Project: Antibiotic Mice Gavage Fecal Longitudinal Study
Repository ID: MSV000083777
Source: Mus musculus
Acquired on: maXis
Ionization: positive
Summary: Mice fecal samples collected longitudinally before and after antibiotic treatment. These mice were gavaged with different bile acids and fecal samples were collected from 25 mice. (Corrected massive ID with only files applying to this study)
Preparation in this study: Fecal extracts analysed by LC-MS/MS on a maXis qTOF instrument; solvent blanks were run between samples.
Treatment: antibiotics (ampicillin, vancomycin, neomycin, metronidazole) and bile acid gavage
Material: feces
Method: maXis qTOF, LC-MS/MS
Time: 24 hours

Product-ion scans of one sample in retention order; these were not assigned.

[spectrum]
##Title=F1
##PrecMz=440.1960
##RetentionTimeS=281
mass abundance
440.2010 37
419.2339 33
323.0909 60
319.1897 132
291.1240 30
265.1559 133
248.1281 36
178.0549 74
177.0543 1000
149.0600 50
147.0455 50
145.0262 163
117.0351 33
97.0655 38

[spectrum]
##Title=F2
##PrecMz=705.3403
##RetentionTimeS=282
mass abundance
480.2747 96
371.1991 68
301.1310 70
209.0753 69
208.0608 1000
207.0648 95
191.0514 108
190.0512 364
177.0499 98
171.1170 78
165.0895 77
162.0540 290
146.0593 133
126.0206 104

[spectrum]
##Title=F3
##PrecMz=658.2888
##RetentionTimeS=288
mass abundance
482.2457 91
332.1853 155
291.0891 102
247.0951 178
219.1397 87
207.1715 151
205.1227 163
191.1064 562
177.0907 151
177.0559 103
175.0755 185
151.0752 1000
126.0198 146
109.1009 100

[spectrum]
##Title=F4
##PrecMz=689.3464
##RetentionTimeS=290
mass abundance
480.2747 124
356.2567 102
355.2565 110
263.1386 84
193.0668 147
192.0643 1000
184.0672 98
177.0553 144
175.0562 121
174.0544 446
159.1180 98
147.0657 103
146.0576 385
126.0214 287

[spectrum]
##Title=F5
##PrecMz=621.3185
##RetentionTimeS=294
mass abundance
621.3244 101
558.0174 384
540.0054 1000
496.3031 84
477.9913 323
475.9959 260
455.9909 120
415.9729 142
413.9803 128
393.9686 163
351.9603 116
331.9516 214
289.9440 110
124.0402 184

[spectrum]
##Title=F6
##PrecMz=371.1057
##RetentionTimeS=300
mass abundance
230.0484 76
229.0526 124
228.0466 1000
215.1406 40
211.0911 49
199.1529 48
194.0588 52
182.0602 152
166.0711 46
120.0885 42
116.0727 43
109.0960 39
98.0965 46
81.0732 42

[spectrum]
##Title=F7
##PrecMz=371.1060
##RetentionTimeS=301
mass abundance
266.0597 44
230.0368 33
229.1115 36
229.0544 176
228.0475 1000
214.0292 32
212.0232 33
200.0563 50
194.0572 142
182.0854 35
182.0589 80
170.0604 64
167.0725 35
165.1398 35

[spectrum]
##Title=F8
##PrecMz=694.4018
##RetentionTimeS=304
mass abundance
482.2828 88
404.2213 74
401.2402 97
302.1700 484
299.2477 73
233.1366 83
217.1446 91
216.1385 132
215.1380 1000
208.0546 72
192.0643 68
185.0947 115
165.0909 93
147.0500 78

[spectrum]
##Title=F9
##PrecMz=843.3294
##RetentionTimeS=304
mass abundance
584.2599 96
440.1893 156
439.2067 93
385.1248 80
367.1177 263
336.0971 73
335.0836 72
265.1558 61
263.1370 72
229.1517 78
213.0545 143
209.0888 67
177.0536 1000
147.0413 65

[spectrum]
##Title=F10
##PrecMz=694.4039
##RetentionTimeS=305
mass abundance
615.3714 62
401.2471 78
337.2756 66
321.1405 70
313.1500 77
303.1696 74
302.1702 266
226.1085 70
221.1167 76
215.1394 1000
213.1356 78
201.1226 65
187.1433 64
185.0899 133

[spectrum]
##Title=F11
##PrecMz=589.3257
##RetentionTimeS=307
mass abundance
361.1773 143
295.1631 63
289.1604 70
267.1641 176
255.1535 95
229.1549 109
227.1735 69
221.0983 151
220.0971 1000
218.1496 76
199.1833 99
191.1430 76
176.1079 143
173.1323 81

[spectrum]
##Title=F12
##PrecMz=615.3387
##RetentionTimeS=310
mass abundance
438.1797 64
437.1664 170
420.1458 122
378.0954 73
369.1808 104
359.2012 44
341.1897 92
246.1113 184
178.0584 166
177.0552 1000
165.0905 96
146.0308 57
145.0298 227
117.0341 77

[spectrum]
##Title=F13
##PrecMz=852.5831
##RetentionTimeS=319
mass abundance
383.3309 21
381.3056 29
380.2975 165
379.2948 1000
365.3143 62
362.2881 132
361.2856 438
360.2376 21
359.2414 36
344.2622 38
290.2188 26
246.1546 22
229.1601 30

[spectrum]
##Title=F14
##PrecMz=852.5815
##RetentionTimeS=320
mass abundance
496.2686 29
417.9508 35
381.3004 34
380.3010 112
379.2967 1000
365.3237 99
363.2974 33
362.2871 77
362.2481 48
361.2852 724
344.2625 54
244.1304 34
229.1603 96
177.0536 46

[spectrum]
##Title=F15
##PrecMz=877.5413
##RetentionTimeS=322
mass abundance
537.1873 42
385.2704 44
383.1532 43
380.2995 292
379.2949 1000
365.3052 42
361.2859 370
345.2641 58
335.2152 42
229.1511 52
208.0391 43
171.1111 51
135.1164 44
109.0281 44

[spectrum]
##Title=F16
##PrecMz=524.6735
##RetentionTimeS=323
mass abundance
507.3411 81
506.3284 178
492.2968 72
488.3155 66
346.2093 167
335.0930 79
333.0932 300
248.1051 109
208.1072 159
160.0423 1000
122.0265 72
114.0355 89
109.1069 75
106.0635 313

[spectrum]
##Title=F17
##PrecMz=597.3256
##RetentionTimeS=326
mass abundance
352.1863 39
351.1739 135
324.1742 39
323.1752 308
256.0955 146
239.0882 84
238.0859 1000
232.1669 51
230.1168 47
229.1576 48
228.1005 38
211.0935 55
210.0901 502
177.0565 52

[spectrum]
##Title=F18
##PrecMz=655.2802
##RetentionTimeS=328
mass abundance
655.2741 1000
652.3759 42
461.2671 83
409.3508 37
250.1464 36
215.1892 43
205.1263 36
177.0561 38
165.0968 95
152.0775 36
147.1095 37
141.0192 57
120.0874 44
109.1005 49

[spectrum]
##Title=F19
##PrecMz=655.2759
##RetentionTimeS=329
mass abundance
655.2729 1000
653.3235 33
481.3355 38
464.1441 46
461.2423 36
425.3155 32
313.1281 35
241.2019 36
219.1457 37
198.0809 33
165.0865 39
161.1401 66
147.0478 33
137.1339 55

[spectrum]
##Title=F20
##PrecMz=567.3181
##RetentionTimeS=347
mass abundance
339.1707 103
247.0930 27
229.1574 42
227.0894 144
226.0856 1000
199.0954 59
198.0890 583
191.1058 79
175.0749 35
170.0952 34
151.0762 182
143.1059 35
116.0714 43
86.0964 44

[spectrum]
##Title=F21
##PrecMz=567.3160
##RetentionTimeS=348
mass abundance
339.1718 98
229.1541 114
227.1431 38
227.0875 187
226.0854 1000
205.1667 35
198.0900 630
192.1133 47
191.1066 73
151.0755 129
123.1190 35
116.0711 113
95.0523 38
86.0977 38

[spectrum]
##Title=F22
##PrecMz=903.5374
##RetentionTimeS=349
mass abundance
901.5571 61
591.3170 89
590.3050 281
589.2982 1000
496.3279 67
425.2664 59
359.2574 78
342.1788 62
218.1389 86
217.1404 179
211.1434 162
183.1501 232
177.0510 131
147.0502 67

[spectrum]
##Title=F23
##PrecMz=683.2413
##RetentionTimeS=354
mass abundance
681.4645 81
622.0352 62
464.2678 98
397.1138 188
355.0448 81
300.1465 118
299.1390 1000
299.1021 97
242.0730 68
191.1125 86
177.1705 75
175.1137 93
156.0788 92
108.0413 73

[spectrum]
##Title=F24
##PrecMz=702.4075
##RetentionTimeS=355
mass abundance
587.3403 41
523.3799 33
475.2549 27
474.2568 139
446.2633 58
402.2391 33
335.1935 43
334.1844 217
333.1800 1000
287.1727 87
269.1616 28
229.1581 79
191.1082 31
116.0702 63

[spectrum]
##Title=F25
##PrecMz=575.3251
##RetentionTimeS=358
mass abundance
400.2487 93
399.2454 184
347.1730 119
320.1931 76
319.1861 86
300.1778 110
299.1754 323
272.1817 365
271.1810 1000
229.1537 81
206.1000 73
165.0875 73
158.0974 104
124.1120 73

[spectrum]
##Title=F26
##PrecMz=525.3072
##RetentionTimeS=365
mass abundance
523.2535 43
413.2239 38
400.3179 31
397.2824 34
347.1787 31
298.1697 36
297.1611 86
291.1507 33
270.1700 82
269.1637 258
185.0816 132
184.0760 1000
153.1285 29
116.0715 40

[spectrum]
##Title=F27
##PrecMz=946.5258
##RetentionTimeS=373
mass abundance
832.4658 399
831.4624 758
717.4080 362
716.4003 705
577.3037 947
569.3306 780
541.3364 445
525.3063 560
462.2362 821
428.2531 366
412.2207 663
315.1709 348
263.1402 1000
229.1550 478

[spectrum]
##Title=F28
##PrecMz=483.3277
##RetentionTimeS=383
mass abundance
464.3164 37
310.2918 23
309.3104 38
308.2952 143
299.2647 31
282.2799 22
258.1121 51
185.0744 53
184.0730 1000
146.1044 21
125.0006 68
109.1021 22
104.1073 165
86.0956 48

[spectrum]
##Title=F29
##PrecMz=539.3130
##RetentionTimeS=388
mass abundance
537.2988 32
520.3155 31
484.2510 93
483.2478 1000
384.2607 28
365.3067 95
364.3008 30
359.2574 29
347.2929 74
337.2720 81
147.0453 36
123.0436 33
105.1105 31
104.1063 427

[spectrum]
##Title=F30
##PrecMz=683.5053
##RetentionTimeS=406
mass abundance
683.5074 1000
507.3407 13
351.2507 17
343.2347 13
244.1162 18
186.1401 13
184.0725 14
157.1066 14
151.0456 12
136.0750 22
132.1058 15
131.0304 14
108.0476 15
83.0593 12

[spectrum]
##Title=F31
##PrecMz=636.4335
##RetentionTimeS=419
mass abundance
636.4357 1000
463.3252 196
425.3767 274
341.1201 313
217.0259 289
203.1788 274
165.0960 480
161.1304 279
147.1100 354
136.1219 263
123.1183 269
123.0154 207
121.0998 269
93.0690 367

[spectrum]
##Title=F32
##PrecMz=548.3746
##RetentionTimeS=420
mass abundance
461.2515 49
341.3101 73
312.2360 36
231.1773 36
207.9938 55
184.0734 1000
175.1466 55
157.0972 39
129.0564 38
125.0003 48
120.9643 48
104.1085 127
97.0987 38
86.0932 37

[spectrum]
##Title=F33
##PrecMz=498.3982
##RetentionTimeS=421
mass abundance
496.3934 49
496.3297 51
313.2700 70
265.1648 43
184.0749 1000
177.1064 78
133.0857 152
128.0320 51
125.0007 191
120.0846 46
104.1049 170
97.1023 67
82.0716 48

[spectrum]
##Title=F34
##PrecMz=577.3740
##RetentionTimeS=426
mass abundance
466.3441 91
301.1356 99
277.0726 102
259.0685 109
203.0702 353
191.1041 328
178.0950 103
177.0914 398
163.0759 320
161.0610 326
151.0731 97
141.0176 106
138.0628 170
137.0597 1000

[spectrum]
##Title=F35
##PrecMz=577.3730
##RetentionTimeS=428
mass abundance
466.3483 89
385.3447 116
277.0684 118
233.0779 153
204.0710 74
203.0695 353
191.1067 266
178.0938 101
177.0911 751
163.0724 106
161.0609 361
151.0766 87
141.0182 94
137.0598 1000

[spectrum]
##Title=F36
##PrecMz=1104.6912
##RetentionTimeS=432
mass abundance
631.3696 32
504.3073 29
484.3294 44
483.3257 337
483.2835 62
482.3241 1000
482.2446 49
465.3163 41
464.3144 143
342.3062 30
341.3069 231
341.2404 26
310.3101 27
195.0989 27

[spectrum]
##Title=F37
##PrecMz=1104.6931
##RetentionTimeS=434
mass abundance
761.3320 45
526.3043 44
524.3702 103
507.3491 43
505.3138 45
484.3187 44
483.3232 202
482.3226 1000
464.3070 111
421.2701 42
342.3085 122
341.3053 240
333.2484 53
308.2969 42

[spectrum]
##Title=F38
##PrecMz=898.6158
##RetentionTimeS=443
mass abundance
618.4393 52
547.3518 407
546.3557 1000
487.2818 236
487.2441 60
432.1945 43
372.3064 49
311.2746 45
141.0922 56
136.0723 44
111.1250 56
105.1085 50
104.1070 134
95.0520 48

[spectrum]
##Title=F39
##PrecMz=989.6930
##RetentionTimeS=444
mass abundance
686.3419 38
547.3627 87
546.3581 104
525.3708 309
524.3695 1000
524.3064 70
349.2533 36
184.0714 63
161.1228 53

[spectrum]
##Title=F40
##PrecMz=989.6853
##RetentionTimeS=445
mass abundance
634.3705 49
567.1889 57
548.3577 68
546.3469 123
526.3640 135
525.3738 323
525.3146 63
524.3739 1000
506.3611 54
483.3431 74
309.2464 66
184.0695 70
104.1066 152

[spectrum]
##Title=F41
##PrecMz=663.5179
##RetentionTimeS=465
mass abundance
661.4249 37
661.3801 40
548.3454 30
379.2780 34
378.2715 273
377.2662 1000
355.2475 33
310.2455 92
309.2397 383
289.2461 37
234.1583 33
218.1599 40
184.0744 33
128.0726 30

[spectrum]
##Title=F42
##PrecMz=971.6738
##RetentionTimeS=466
mass abundance
629.3192 62
619.3953 125
618.4156 207
617.3976 776
617.3408 77
460.3768 86
459.3792 76
443.3494 66
384.3728 59
378.2658 72
377.2622 427
277.2181 73
200.0222 90
199.0227 1000

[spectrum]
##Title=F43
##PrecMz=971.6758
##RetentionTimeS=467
mass abundance
619.4081 52
618.4016 244
617.3998 513
615.4090 52
459.3699 76
377.2650 351
337.2741 65
329.2486 38
263.2252 36
217.0312 45
200.0200 97
199.0230 1000
181.0155 39
86.0976 38

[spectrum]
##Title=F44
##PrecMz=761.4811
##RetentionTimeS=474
mass abundance
761.4813 1000
758.4467 55
718.4919 47
717.4486 66
664.4556 48
646.4238 56
548.3843 45
499.3568 55
404.2793 46
331.2226 58
185.0755 53
184.8777 45
184.0720 602
137.1006 64

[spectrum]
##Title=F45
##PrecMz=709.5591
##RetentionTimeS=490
mass abundance
381.2850 95
380.2875 293
379.2787 586
379.2168 71
377.2510 93
355.2708 62
354.2737 190
353.2651 1000
353.2105 79
351.2436 133
257.1509 59
183.0569 57
175.0687 56
131.1035 64

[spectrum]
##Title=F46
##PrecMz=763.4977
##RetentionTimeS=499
mass abundance
763.4966 1000
761.4896 39
719.4772 47
666.4306 53
641.4737 35
620.4313 34
406.3003 56
405.2996 56
397.3416 30
187.1444 42
184.0724 262
177.1101 42
144.0829 36
86.0980 48

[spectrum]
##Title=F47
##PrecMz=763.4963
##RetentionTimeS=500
mass abundance
763.4951 1000
746.5093 28
720.4825 24
719.4701 22
667.4559 30
666.4413 70
622.4330 20
620.4411 22
405.2984 67
263.1388 23
254.2018 26
185.0794 29
184.0729 137
145.1248 24

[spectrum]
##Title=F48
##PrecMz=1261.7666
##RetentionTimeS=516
mass abundance
528.1907 24
368.1478 25
367.1414 163
366.1418 1000
204.0851 166
186.0760 68
138.0652 22

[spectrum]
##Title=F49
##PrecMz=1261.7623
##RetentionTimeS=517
mass abundance
528.1849 43
368.1488 47
367.1416 203
366.1393 1000
366.0875 36
204.0859 201
204.0388 21
186.0766 44

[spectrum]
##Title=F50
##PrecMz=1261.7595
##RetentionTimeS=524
mass abundance
368.1468 26
367.1442 203
366.1400 1000
204.0866 163
187.0817 23
186.0770 37

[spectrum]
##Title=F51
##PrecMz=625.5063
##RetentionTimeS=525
mass abundance
623.3999 56
623.0276 347
622.0300 1000
621.8904 53
558.0215 56
540.0013 185
475.9792 52
455.9846 46
415.9688 79
351.9641 44
331.9471 55
279.2244 45
277.2145 40
109.1005 62

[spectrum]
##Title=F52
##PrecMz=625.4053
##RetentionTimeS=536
mass abundance
623.0353 344
622.0300 1000
558.0256 86
540.0050 148
475.9861 58
455.9809 66
449.3677 84
331.9572 53
290.9416 44
277.0950 44
199.0219 104
168.0690 51
95.0160 45
79.0540 55

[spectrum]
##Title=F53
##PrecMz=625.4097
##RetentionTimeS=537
mass abundance
623.0329 275
622.0295 1000
558.0258 84
540.0082 176
477.9960 61
455.9982 73
393.9720 62
351.9609 70
316.2743 61
287.9575 68
186.0777 86
137.0675 56
133.1034 56
123.0760 52

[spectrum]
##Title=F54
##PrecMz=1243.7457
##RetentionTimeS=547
mass abundance
912.6727 27
586.4224 29
554.5039 27
536.4935 34
367.1457 138
366.1389 1000
204.0838 156
186.0810 80
184.0783 26

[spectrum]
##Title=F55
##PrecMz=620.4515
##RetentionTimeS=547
mass abundance
558.0161 254
540.0059 1000
477.9934 258
476.9981 203
476.0006 172
455.9845 180
415.9547 266
413.9740 314
393.9727 344
333.9409 180
331.9293 180
310.9953 182
246.9130 251
163.1035 197

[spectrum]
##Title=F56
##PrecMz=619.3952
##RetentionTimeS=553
mass abundance
558.0192 363
557.9165 147
539.9987 1000
477.9880 379
475.9965 209
415.9818 183
413.9752 201
391.9701 149
371.9576 183
352.9352 136
191.9581 159
181.1219 590
163.1146 457
148.1212 154

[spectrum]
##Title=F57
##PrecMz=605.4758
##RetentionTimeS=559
mass abundance
605.4799 1000
370.3544 78
345.3190 50
322.2432 61
321.2408 86
309.1180 105
308.2163 84
307.2259 519
232.0996 43
211.1366 55
205.1172 47
139.1348 45
127.0942 45
99.0806 43

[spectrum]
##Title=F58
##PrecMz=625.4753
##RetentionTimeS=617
mass abundance
625.4764 75
623.4771 72
623.0285 376
622.0269 1000
541.0095 42
540.0070 171
477.9918 80
415.9659 38
413.9873 64
393.9718 63
333.2481 41
332.2308 60
173.1378 41
121.1016 37

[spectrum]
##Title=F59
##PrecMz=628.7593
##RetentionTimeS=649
mass abundance
626.4808 829
625.4805 1000
589.4828 287
503.9567 311
429.0558 255
406.0495 259
389.2543 227
349.2515 227
261.1505 263
257.0742 239
233.1526 402
201.7995 267
192.0293 283
160.1416 227

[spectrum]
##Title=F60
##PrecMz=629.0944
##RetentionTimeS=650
mass abundance
627.4916 1000
626.4835 169
625.4729 132
585.0016 64
389.2561 75
371.1042 57
351.2379 56
273.2567 60
273.1832 108
197.1178 59
175.1361 63
157.1183 64
134.0253 93
117.0921 59
